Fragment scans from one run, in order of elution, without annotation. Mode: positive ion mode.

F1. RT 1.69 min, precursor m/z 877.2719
strong (>30%): 293.096 294.100
medium (5-30%): 110.024 132.066 161.052 295.097 315.083 684.020
weak (<5%): 292.965 343.984 629.188 645.156 661.962

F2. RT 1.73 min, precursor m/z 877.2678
strong (>30%): 293.099 294.095
medium (5-30%): 292.688 295.099 315.093 316.092 337.077 353.035 423.412 467.023 550.536 597.314 629.167 640.040 654.988 736.067
weak (<5%): 291.684 293.877 294.753 296.085 645.195 705.960

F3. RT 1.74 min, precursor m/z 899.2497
strong (>30%): 315.080 317.075
medium (5-30%): 294.087 316.083 331.054 337.038 359.075 607.156 609.151 609.416 610.146 667.094 842.208
weak (<5%): 314.694 318.724 320.269 320.711 362.723 625.163

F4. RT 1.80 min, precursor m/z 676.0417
strong (>30%): 293.097 331.054
medium (5-30%): 279.067 313.998 315.081 331.230 332.047 338.057 382.966 383.965 395.106 490.011 632.073 633.077 676.046
weak (<5%): 254.976 292.920 333.055 367.980 384.117 402.965 674.138

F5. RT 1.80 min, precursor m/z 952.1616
strong (>30%): 315.077
medium (5-30%): 293.093 316.086 317.080 319.095 331.041 335.061 368.995 371.002 372.006 405.944 419.355 422.938 535.903 660.078 661.097 661.239 662.136 720.006 765.016 795.278 932.136

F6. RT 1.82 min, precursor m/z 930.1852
strong (>30%): 293.094 295.109 639.089 640.098 642.102
medium (5-30%): 294.199 296.114 315.074 316.101 316.813 331.056 331.791 464.862 598.998 638.118 641.090 641.296 642.279 713.058 813.189
weak (<5%): 292.738

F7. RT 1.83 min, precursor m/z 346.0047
strong (>30%): 112.099 258.027 302.020
medium (5-30%): 96.973 99.088 99.962 100.089 101.964 110.068 114.959 116.942 116.992 127.978 141.000 196.013 214.044 259.011 302.126 303.016 317.727
weak (<5%): 197.081 310.168

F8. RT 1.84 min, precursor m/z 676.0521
strong (>30%): 293.104 331.063
medium (5-30%): 114.058 157.081 289.991 294.098 315.069 332.053 332.194 333.050 360.929 381.045 383.946 384.950 385.066 385.169 413.042 494.959 500.063 509.023 633.066 674.104

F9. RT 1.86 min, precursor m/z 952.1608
strong (>30%): 315.074
medium (5-30%): 293.088 316.073 369.021 426.201 440.955 645.132 652.098 660.064 661.084 662.076 663.074 664.060 667.296 676.057 734.920 812.335
weak (<5%): 323.190 377.730 459.407 668.940

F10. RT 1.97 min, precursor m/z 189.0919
strong (>30%): 102.057 103.056
medium (5-30%): 130.080 131.164 142.090 143.067
weak (<5%): 86.073

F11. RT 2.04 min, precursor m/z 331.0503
strong (>30%): 287.065 315.052

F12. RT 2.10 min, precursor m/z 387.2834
strong (>30%): 271.196 387.285
medium (5-30%): 97.065 113.126 263.987 269.896 289.212 325.004 326.123 342.001 346.002

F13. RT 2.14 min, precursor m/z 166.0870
strong (>30%): 103.050 120.080
medium (5-30%): 91.048 102.042 104.053 107.052 121.081
weak (<5%): 92.053 93.062 119.070

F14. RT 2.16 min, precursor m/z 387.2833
strong (>30%): 387.286
medium (5-30%): 95.077 97.054 98.062 124.994 128.978 253.208 258.011 272.223 293.102 302.041 323.993 324.235 342.918 343.051 347.882
weak (<5%): 110.069

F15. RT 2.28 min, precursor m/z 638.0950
strong (>30%): 293.096
medium (5-30%): 132.064 294.099
weak (<5%): 114.050

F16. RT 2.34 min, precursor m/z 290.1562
strong (>30%): 102.054 114.053 132.064 160.058
medium (5-30%): 133.059
weak (<5%): 103.049 104.066 129.042

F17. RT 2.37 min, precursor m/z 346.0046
strong (>30%): 97.071 112.100 302.021
medium (5-30%): 95.055 99.091 105.070 111.093 112.994 113.979 116.013 125.004 127.978 128.974 136.060 149.967 157.004 172.027 173.009 258.024 303.029
weak (<5%): 98.979 100.954

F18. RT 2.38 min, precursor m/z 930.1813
strong (>30%): 82.073 293.102 295.128 638.096 639.085 640.090
medium (5-30%): 49.906 161.171 293.321 294.095 327.849 333.060 347.012 349.018 488.456 637.322 638.301 640.379 640.845 641.117 641.740 660.218

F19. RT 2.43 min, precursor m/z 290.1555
strong (>30%): 114.050 132.065 160.064
medium (5-30%): 96.039 102.049 115.960
weak (<5%): 101.044 134.037 161.062 163.043 275.922

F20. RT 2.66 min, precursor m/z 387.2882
strong (>30%): 97.057 105.081 289.219 302.032 387.286
medium (5-30%): 101.049 109.057 123.107 129.061 259.055 272.197 282.027 293.823 307.006 307.125 338.013 346.005 376.823
weak (<5%): 298.030 341.843 341.965

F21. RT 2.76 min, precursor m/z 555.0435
strong (>30%): 277.044 324.052 396.046
medium (5-30%): 99.001 106.029 112.022 124.018 125.007 125.997 132.073 133.000 139.028 191.989 291.043 293.049 302.015 321.145 325.056 326.063 365.023 368.035 397.045

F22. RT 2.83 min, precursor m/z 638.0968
strong (>30%): 293.096
medium (5-30%): 114.050 132.062 294.098
weak (<5%): 347.020

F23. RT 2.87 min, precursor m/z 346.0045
strong (>30%): 112.100 302.014
medium (5-30%): 97.067 99.086 99.946 111.090 114.964 115.977 125.994 132.968 133.979 145.004 148.010 159.975 258.033 259.021 277.045 287.009 301.142 303.021 304.016 346.005

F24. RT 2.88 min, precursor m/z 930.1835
strong (>30%): 293.099 638.100 640.117 641.115 642.104
medium (5-30%): 158.164 200.799 292.905 294.065 295.097 300.313 347.022 349.015 637.639 638.522 638.641 639.076 698.022 747.984
weak (<5%): 644.436 657.874 742.692

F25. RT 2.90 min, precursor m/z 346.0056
strong (>30%): 112.097 258.034 302.020
medium (5-30%): 84.948 96.955 97.070 97.978 111.093 112.952 113.105 114.130 140.010 174.008 198.138 260.998 285.014 300.022 301.810 301.907 303.018 318.086 329.960

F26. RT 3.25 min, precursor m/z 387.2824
strong (>30%): 97.060 129.063 271.206 272.263 337.845 342.006 345.989 382.352
medium (5-30%): 60.050 109.054 326.871 337.167

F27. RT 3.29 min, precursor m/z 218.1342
strong (>30%): 97.072 99.086 106.061
medium (5-30%): 93.052 102.038 125.076 128.041 159.088

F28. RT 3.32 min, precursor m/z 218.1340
strong (>30%): 97.070 99.087
medium (5-30%): 90.039 91.068 92.040 98.070 102.918 106.062 111.062 115.055 125.073 128.052 130.060 132.071 134.054
weak (<5%): 94.107 97.936

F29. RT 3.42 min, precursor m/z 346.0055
strong (>30%): 111.089 112.098 302.017 303.024
medium (5-30%): 95.061 97.070 99.082 99.945 101.973 113.098 115.114 115.975 118.965 128.008 131.972 172.029 236.086 258.028 259.034 300.031 304.011 312.192

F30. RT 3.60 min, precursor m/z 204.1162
strong (>30%): 115.050 117.056 118.067 146.060
medium (5-30%): 92.055 94.058 95.063 104.053 116.051 118.153 120.045 129.046 130.080 132.091 133.076 139.945 140.044 143.083 147.062 151.919 159.110 187.097

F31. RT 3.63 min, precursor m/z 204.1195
strong (>30%): 91.053 94.060 115.051 117.065 118.060 146.058
medium (5-30%): 95.074 96.064 104.062 105.075 106.063 116.058 132.041 132.107 142.069 143.082 144.846 145.123 147.052 155.051 159.082 188.059

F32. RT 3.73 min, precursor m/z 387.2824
strong (>30%): 97.054 105.066 109.069 111.035 163.108 271.223 273.164 278.749 280.791 289.010 346.028 347.022 351.258 355.089 356.407 384.967
medium (5-30%): 108.882 111.124 258.208

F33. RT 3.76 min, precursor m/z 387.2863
strong (>30%): 97.058 387.286
medium (5-30%): 107.043 109.050 271.191 272.830 282.814 289.207 302.006 311.079 330.272 347.012 355.025 358.051
weak (<5%): 163.134 163.204 271.272 281.224 346.007

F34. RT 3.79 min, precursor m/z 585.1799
strong (>30%): 293.100
medium (5-30%): 132.063 294.098
weak (<5%): 114.050

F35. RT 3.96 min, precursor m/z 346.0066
strong (>30%): 112.097 258.035 302.020
medium (5-30%): 88.932 95.054 97.074 98.076 99.942 100.951 111.089 113.958 114.964 127.985 136.969 142.012 151.003 156.030 157.000 214.036 217.031 300.020 303.033

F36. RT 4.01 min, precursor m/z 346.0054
strong (>30%): 97.072 112.098 258.027 302.015 303.021
medium (5-30%): 89.936 95.062 98.072 100.089 100.981 111.090 113.102 114.941 120.027 127.984 142.025 159.980 162.012 232.044 259.049 271.999 285.001

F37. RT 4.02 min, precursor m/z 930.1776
strong (>30%): 293.091 294.100 295.090 347.011 639.097 640.099 917.983
medium (5-30%): 92.880 321.676 427.286 581.395 629.488 815.957
weak (<5%): 639.632

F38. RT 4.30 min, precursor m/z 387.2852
strong (>30%): 97.058 387.287
medium (5-30%): 98.064 101.055 105.070 107.097 109.069 123.075 125.012 271.213 290.215 302.008 366.814
weak (<5%): 119.977 302.373 322.177

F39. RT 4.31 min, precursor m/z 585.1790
strong (>30%): 293.097
medium (5-30%): 132.061 294.102 295.096 453.912
weak (<5%): 101.046 106.062 133.064 160.061 316.822 341.989 388.026

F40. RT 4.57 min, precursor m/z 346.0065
strong (>30%): 97.072 112.096 302.019
medium (5-30%): 98.971 99.090 101.958 111.093 112.987 115.973 116.951 117.989 127.974 129.997 131.971 144.979 148.999 152.970 245.200 258.025 259.036 303.023
weak (<5%): 133.997

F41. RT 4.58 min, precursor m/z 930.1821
strong (>30%): 293.091
medium (5-30%): 163.831 229.981 293.900 333.052 390.963 553.015 626.936 635.287 638.089 639.091 639.429 640.140 640.230 641.076 642.095 647.631 736.006 833.930
weak (<5%): 647.386 737.328

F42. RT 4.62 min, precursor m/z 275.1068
strong (>30%): 275.109
medium (5-30%): 57.563 107.085 107.139

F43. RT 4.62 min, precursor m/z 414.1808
strong (>30%): 103.029 106.057 125.004 264.112 285.011 414.179
medium (5-30%): 120.056 125.126 127.020 137.987 257.013 257.805 262.009 286.011 289.117 315.092 324.045 344.744 401.833

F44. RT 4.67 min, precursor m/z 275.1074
strong (>30%): 105.043 152.007 255.201
medium (5-30%): 212.097

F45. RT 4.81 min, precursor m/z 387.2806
strong (>30%): 82.905 97.063 99.944 106.073 109.063 110.087 111.039 120.093 123.082 129.057 271.209 286.133 289.207 312.854 329.315 341.037 385.432
medium (5-30%): 98.030 271.039

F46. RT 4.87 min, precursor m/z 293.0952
strong (>30%): 114.053 132.066 160.060 293.093
medium (5-30%): 102.044 115.055 133.060
weak (<5%): 86.049 101.038 116.082 162.070

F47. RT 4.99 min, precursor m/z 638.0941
strong (>30%): 293.096
medium (5-30%): 132.067 294.100
weak (<5%): 114.060 347.006

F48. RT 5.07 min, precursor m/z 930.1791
strong (>30%): 295.090 640.092
medium (5-30%): 160.066 292.853 292.975 293.148 294.095 347.370 483.475 551.861 639.073 640.581 642.098 662.942 693.732 737.509 750.687 852.936 919.175
weak (<5%): 294.766 561.284

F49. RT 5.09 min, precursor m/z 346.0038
strong (>30%): 112.101 302.013
medium (5-30%): 97.072 99.087 99.942 111.082 113.105 117.981 122.061 123.008 131.010 132.978 145.982 156.963 157.973 258.037 259.053 286.143 300.255 301.845 303.024 304.011

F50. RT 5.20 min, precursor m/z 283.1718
strong (>30%): 98.996 103.038 117.050 122.066 204.141
medium (5-30%): 136.946 143.048

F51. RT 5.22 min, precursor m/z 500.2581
strong (>30%): 101.066 104.046 105.068 108.068 110.090 111.093 112.093 120.085 129.117 150.046 328.696 345.805 367.154 387.167 402.238 403.186 417.237 431.971 449.852 479.187 491.739
medium (5-30%): 123.897

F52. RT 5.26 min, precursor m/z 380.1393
strong (>30%): 120.067 380.139
medium (5-30%): 44.948 95.056 114.063 119.976 173.072 204.120 270.898 286.168 302.014 316.997 334.105 337.159 349.169 363.118

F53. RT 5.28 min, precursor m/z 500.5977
strong (>30%): 94.048 107.080 110.068 113.102 115.075 179.089 219.224 252.004 255.165 274.117 317.112 336.159 354.678 366.984 381.212 403.198 427.016 428.844 433.923
medium (5-30%): 312.122 318.047 327.210

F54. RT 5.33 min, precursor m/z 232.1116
strong (>30%): 104.047
medium (5-30%): 94.061 105.049
weak (<5%): 111.057 118.061 214.096

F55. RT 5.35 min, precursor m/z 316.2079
strong (>30%): 102.087 316.211
medium (5-30%): 103.094 123.113 128.103
weak (<5%): 297.150

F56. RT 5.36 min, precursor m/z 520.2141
strong (>30%): 344.184 520.217
medium (5-30%): 313.139 327.199 368.126
weak (<5%): 91.054 109.063 112.071 130.038 137.054 174.052 267.085 282.113 289.075 293.089 311.115 326.136 345.202 369.145 386.198 388.107 397.369

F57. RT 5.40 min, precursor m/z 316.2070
strong (>30%): 102.088 316.211
medium (5-30%): 103.093
weak (<5%): 115.042 123.122

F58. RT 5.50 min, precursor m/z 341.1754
strong (>30%): 103.038 327.199
medium (5-30%): 97.096 102.977 105.025 117.133 119.139 126.037 133.126 141.031 175.095 236.065 283.256 297.157 306.056 325.242 327.388

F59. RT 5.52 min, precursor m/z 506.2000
strong (>30%): 330.167 506.197
medium (5-30%): 103.037 112.077 115.066 137.055 151.078 175.091 192.096 264.087 267.092 302.018 313.151 314.138 331.175 354.123 488.318
weak (<5%): 116.065 282.101 298.108 385.017 491.182

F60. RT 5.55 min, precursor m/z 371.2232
strong (>30%): 101.040 103.041 133.080 147.100 217.938 279.138 280.146 301.153 309.173 355.191 369.338
medium (5-30%): 104.888 113.019 116.948 265.902 285.019 316.860 322.992 325.182 334.153 336.671 351.200

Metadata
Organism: Homo sapiens
Instrument: micrOTOF-Q II
Study: Study on the metabolomics and lipidomics approach of cells infected by SARS-CoV-2 virus
Keywords: mass spectrometry, metabolomics, lipidomics, SARS-CoV-2
